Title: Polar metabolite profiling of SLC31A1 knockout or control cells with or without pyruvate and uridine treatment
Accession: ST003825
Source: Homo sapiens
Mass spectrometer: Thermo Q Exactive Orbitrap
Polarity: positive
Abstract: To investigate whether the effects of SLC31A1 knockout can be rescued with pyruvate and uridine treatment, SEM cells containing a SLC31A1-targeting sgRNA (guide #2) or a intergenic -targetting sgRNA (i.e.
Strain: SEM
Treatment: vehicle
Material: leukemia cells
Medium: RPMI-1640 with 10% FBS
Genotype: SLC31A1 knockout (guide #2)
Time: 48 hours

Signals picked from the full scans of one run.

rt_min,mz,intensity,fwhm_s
7.34,85.028,1.1e5,63
7.34,466.154,7.1e4,42
7.34,123.079,7.0e4,10
7.34,172.116,6.8e4,21
7.34,336.128,6.5e4,34
7.34,218.085,6.4e4,27
7.34,114.055,6.1e4,61
7.34,121.063,5.9e4,15
7.34,453.172,5.4e4,10
7.34,177.066,5.1e4,36
7.37,128.071,3.8e5,16
7.37,190.035,3.7e5,61
7.37,786.158,1.8e5,15
7.37,257.090,8.0e4,12
7.37,113.071,6.4e4,31
7.37,575.127,5.8e4,9
7.37,304.149,5.6e4,13
7.37,243.050,5.6e4,13
7.39,229.154,1.3e5,22
7.39,253.104,1.3e5,107
7.39,160.097,6.1e4,49
7.39,207.124,6.1e4,34
7.39,138.091,5.4e4,40
7.42,120.070,6.1e4,24
7.42,170.081,4.7e4,10
7.42,274.274,4.2e4,17
7.44,152.047,1.8e5,119
7.44,285.071,1.0e5,72
7.44,379.085,9.3e4,48
7.44,177.160,7.4e4,52
7.47,194.118,1.8e5,119
7.47,327.102,1.5e5,43
7.47,123.040,1.2e5,39
7.47,168.069,7.6e4,77
7.47,286.055,6.8e4,21
7.47,322.102,5.6e4,10
7.47,246.001,4.9e4,24
7.47,158.118,4.5e4,8
7.49,208.045,2.1e5,66
7.49,164.067,2.0e5,34
7.49,233.113,1.5e5,30
7.49,89.034,1.3e5,15
7.49,302.086,1.2e5,69
7.49,250.988,9.1e4,72
7.49,120.062,6.9e4,36
7.49,273.108,6.7e4,24
7.49,332.144,5.9e4,39
7.49,248.124,5.4e4,31
7.49,130.061,5.3e4,31
7.49,224.039,4.2e4,17
7.49,253.082,3.9e4,12
7.49,568.084,3.5e4,8
7.52,191.102,1.9e5,21
7.52,206.066,1.7e5,48
7.52,303.118,8.5e4,57
7.52,144.029,7.9e4,48
7.52,721.501,6.4e4,34
7.52,246.108,6.3e4,11
7.52,289.102,5.7e4,17
7.52,290.269,5.1e4,15
7.52,329.047,4.9e4,16
7.54,444.378,6.5e4,28
7.54,460.203,5.1e4,34
7.57,261.108,1.4e5,60
7.57,512.160,6.8e4,27
7.59,469.094,5.7e4,17
7.59,240.050,5.2e4,17
7.59,186.040,4.9e4,14
7.59,437.091,4.5e4,15
7.62,230.113,3.6e5,20
7.62,307.065,2.0e5,61
7.62,236.014,1.2e5,27
7.62,385.073,1.0e5,54
7.62,229.199,6.5e4,30
7.62,162.120,6.2e4,8
7.62,257.066,5.7e4,15
7.62,443.078,5.6e4,20
7.62,348.100,5.1e4,9
7.62,317.085,4.9e4,24
7.62,386.118,4.1e4,9
7.62,417.064,4.1e4,11
7.64,160.133,2.7e5,18
7.64,447.112,1.4e5,30
7.64,212.055,7.7e4,46
7.64,482.149,7.1e4,24
7.64,221.085,6.9e4,20
7.64,369.078,6.7e4,40
7.64,115.050,5.5e4,33
7.67,390.102,1.2e5,46
7.67,318.129,1.2e5,14
7.67,144.102,1.2e5,16
7.67,361.074,7.6e4,28
7.67,157.050,5.8e4,19
7.69,351.042,4.0e5,12
7.69,229.082,3.0e5,48
7.69,367.016,6.7e4,8
7.69,120.070,6.7e4,25
7.69,346.086,5.2e4,16
7.72,246.097,3.4e5,28
7.72,391.086,3.2e5,19
